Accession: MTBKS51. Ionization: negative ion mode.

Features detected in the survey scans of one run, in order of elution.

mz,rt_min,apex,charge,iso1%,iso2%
114.936,8.58,2.2e1,-,-,-
165.906,8.58,3.0e0,-,-,-
112.984,8.59,8.6e0,-,-,-
262.861,8.60,1.2e1,-,-,-
649.150,8.62,4.1e0,-,-,-
174.878,8.63,2.0e1,-,-,-
215.870,8.63,7.1e0,-,-,-
235.930,8.64,9.1e0,-,-,-
162.986,8.66,1.8e1,-,-,-
183.013,8.66,1.4e1,-,-,-
123.909,8.66,5.1e0,-,-,-
200.862,8.67,1.2e1,-,-,-
118.990,8.68,7.6e0,-,-,-
144.924,8.69,2.9e1,-,-,-
187.858,8.69,9.1e0,-,-,-
165.906,8.69,5.1e0,-,-,-
136.885,8.70,4.1e0,-,-,-
101.946,8.71,1.3e1,-,-,-
147.895,8.71,5.1e0,-,-,-
125.876,8.72,6.1e0,-,-,-
225.897,8.72,4.1e0,-,-,-
101.941,8.73,9.0e0,-,-,-
180.977,8.74,6.1e0,-,-,-
162.986,8.74,2.0e1,-,-,-
174.881,8.75,1.1e1,-,-,-
112.987,8.75,1.0e1,-,-,-
199.858,8.75,7.1e0,-,-,-
368.975,8.75,5.1e0,-,-,-
216.871,8.76,7.1e0,-,-,-
188.858,8.76,6.6e0,-,-,-
145.933,8.78,2.4e1,-,-,-
125.931,8.78,2.2e1,-,-,-
173.875,8.78,1.7e1,-,-,-
128.930,8.79,6.1e0,-,-,-
154.944,8.79,5.1e0,-,-,-
134.895,8.79,8.1e0,-,-,-
171.872,8.79,5.1e0,-,-,-
134.987,8.80,1.8e1,-,-,-
162.983,8.80,1.8e1,-,-,-
352.865,8.80,1.1e1,-,-,-
199.851,8.82,8.1e0,-,-,-
125.930,8.83,2.6e1,-,-,-
183.011,8.83,1.4e1,-,-,-
173.870,8.84,2.2e1,-,-,-
128.935,8.84,5.1e0,-,-,-
118.992,8.85,1.1e1,-,-,-
206.974,8.86,3.2e1,-,-,-
447.135,8.86,2.8e1,-,-,-
146.939,8.86,2.8e1,-,-,-
174.881,8.86,1.2e1,-,-,-
216.859,8.87,1.0e1,-,-,-
118.927,8.88,1.3e1,-,-,-
173.874,8.89,2.2e1,-,-,-
102.953,8.90,3.4e1,-,-,-
190.928,8.90,9.1e0,-,-,-
112.992,8.90,5.1e0,-,-,-
101.936,8.91,1.5e1,-,-,-
129.928,8.91,8.1e0,-,-,-
103.921,8.92,1.8e1,-,-,-
225.901,8.92,7.1e0,-,-,-
102.949,8.94,3.8e1,-,-,-
154.940,8.95,6.1e0,-,-,-
165.904,8.95,3.8e0,-,-,-
529.089,8.96,1.6e1,-,-,-
576.105,8.96,5.1e0,-,-,-
824.241,8.96,2.9e1,-,-,-
679.997,8.96,1.5e1,-,-,-
590.068,8.96,8.1e0,-,-,-
501.131,8.97,2.6e1,-,-,-
511.094,8.98,4.5e1,-,-,-
528.093,8.98,4.2e1,-,-,-
512.089,8.98,1.9e1,-,-,-
676.999,8.98,6.7e0,-,-,-
502.088,8.99,2.8e1,-,-,-
678.008,8.99,2.5e1,-,-,-
630.008,8.99,1.1e1,-,-,-
526.108,8.99,9.1e0,-,-,-
112.989,9.00,1.0e1,-,-,-
547.076,9.00,9.1e0,-,-,-
556.011,9.01,2.8e1,-,-,-
199.851,9.01,1.3e1,-,-,-
870.258,9.01,1.3e1,1,77,-
183.015,9.01,1.3e1,-,-,-
520.042,9.01,1.1e1,-,-,-
368.978,9.02,1.0e1,-,-,-
447.133,9.02,8.8e0,-,-,-
532.086,9.04,3.3e1,-,-,-
144.927,9.04,3.1e1,-,-,-
102.952,9.04,2.2e1,-,-,-
218.872,9.04,1.3e1,-,-,-
118.932,9.04,9.3e0,-,-,-
135.906,9.04,4.1e0,-,-,-
125.929,9.05,2.1e1,-,-,-
134.991,9.05,1.1e1,-,-,-
473.120,9.05,1.0e1,-,-,-
127.933,9.06,9.1e0,-,-,-
659.053,9.06,6.1e0,-,-,-
114.941,9.07,1.6e1,-,-,-
648.017,9.07,1.3e1,-,-,-
502.104,9.08,1.5e1,-,-,-
159.982,9.08,4.1e0,-,-,-
144.923,9.09,3.1e1,-,-,-
486.095,9.09,1.3e1,-,-,-
220.145,9.10,1.1e1,-,-,-
293.177,9.11,5.7e1,-,-,-
221.154,9.11,4.1e1,-,-,-
556.010,9.12,2.5e1,-,-,-
419.093,9.12,7.1e0,-,-,-
102.950,9.12,3.0e1,-,-,-
134.986,9.12,1.3e1,-,-,-
393.100,9.12,9.1e0,-,-,-
137.010,9.13,4.3e1,-,-,-
146.941,9.13,2.0e1,-,-,-
187.853,9.13,1.2e1,-,-,-
118.998,9.13,1.0e1,-,-,-
294.183,9.13,8.3e0,-,-,-
792.940,9.13,8.1e0,-,-,-
837.930,9.14,6.8e0,-,-,-
547.066,9.14,6.1e0,-,-,-
676.018,9.15,1.9e1,-,-,-
678.018,9.15,1.2e1,-,-,-
237.110,9.15,1.2e1,-,-,-
118.929,9.15,1.2e1,-,-,-
510.022,9.15,7.1e0,-,-,-
168.992,9.15,6.1e0,-,-,-
110.951,9.15,6.1e0,-,-,-
112.983,9.16,1.1e1,-,-,-
222.160,9.16,1.0e1,-,-,-
146.937,9.17,3.1e1,-,-,-
556.009,9.17,2.1e1,-,-,-
511.087,9.18,2.8e1,-,-,-
775.949,9.18,6.1e0,-,-,-
104.934,9.18,6.1e0,-,-,-
447.131,9.19,1.4e1,-,-,-
113.926,9.19,5.8e0,-,-,-
129.931,9.19,5.2e0,-,-,-
189.862,9.20,7.1e0,-,-,-
824.239,9.20,7.1e0,-,-,-
114.936,9.21,1.8e1,-,-,-
647.020,9.22,2.8e1,-,-,-
676.000,9.23,1.3e1,-,-,-
630.007,9.23,9.1e0,-,-,-
126.933,9.23,7.1e0,-,-,-
293.179,9.23,2.6e1,-,-,-
585.012,9.23,1.3e1,-,-,-
520.054,9.23,1.2e1,-,-,-
135.904,9.23,6.1e0,-,-,-
473.117,9.23,5.1e0,-,-,-
118.971,9.23,3.0e0,-,-,-
183.016,9.24,1.3e1,-,-,-
134.893,9.25,1.1e1,-,-,-
162.983,9.27,1.9e1,-,-,-
173.939,9.27,1.0e1,-,-,-
368.977,9.28,1.6e1,-,-,-
510.033,9.28,5.2e0,-,-,-
101.938,9.29,1.5e1,-,-,-
648.003,9.29,8.1e0,-,-,-
129.928,9.29,5.3e0,-,-,-
526.084,9.29,5.1e0,-,-,-
168.989,9.29,4.1e0,-,-,-
112.986,9.30,9.2e0,-,-,-
647.978,9.31,5.5e0,-,-,-
145.929,9.32,2.2e1,-,-,-
146.939,9.32,1.8e1,-,-,-
556.004,9.32,1.8e1,-,-,-
217.861,9.32,9.1e0,-,-,-
117.928,9.33,3.0e1,-,-,-
293.176,9.34,2.3e1,-,-,-
262.864,9.34,1.7e1,-,-,-
438.096,9.34,1.1e1,-,-,-
178.978,9.34,1.6e1,-,-,-
118.923,9.34,1.2e1,-,-,-
557.008,9.34,9.1e0,-,-,-
679.975,9.34,6.1e0,-,-,-
188.855,9.35,4.1e0,-,-,-
221.155,9.36,2.9e1,-,-,-
368.977,9.36,2.3e1,-,-,-
199.854,9.36,1.0e1,-,-,-
187.856,9.37,1.1e1,-,-,-
236.107,9.38,5.4e1,-,-,-
125.932,9.38,3.5e1,-,-,-
102.950,9.38,3.3e1,-,-,-
114.936,9.38,1.8e1,-,-,-
174.878,9.40,1.5e1,-,-,-
101.933,9.41,1.1e1,-,-,-
146.941,9.42,2.3e1,-,-,-
134.985,9.42,1.2e1,-,-,-
110.950,9.42,9.1e0,-,-,-
189.858,9.42,7.1e0,-,-,-
236.103,9.43,4.1e1,-,-,-
145.930,9.44,2.4e1,-,-,-
117.927,9.45,2.7e1,-,-,-
134.989,9.45,1.7e1,-,-,-
530.093,9.45,1.0e1,-,-,-
168.990,9.45,9.1e0,-,-,-
273.793,9.45,8.1e0,-,-,-
162.983,9.47,1.8e1,-,-,-
134.906,9.47,7.7e0,-,-,-
368.976,9.48,5.4e1,-,-,-
118.996,9.48,1.2e1,-,-,-
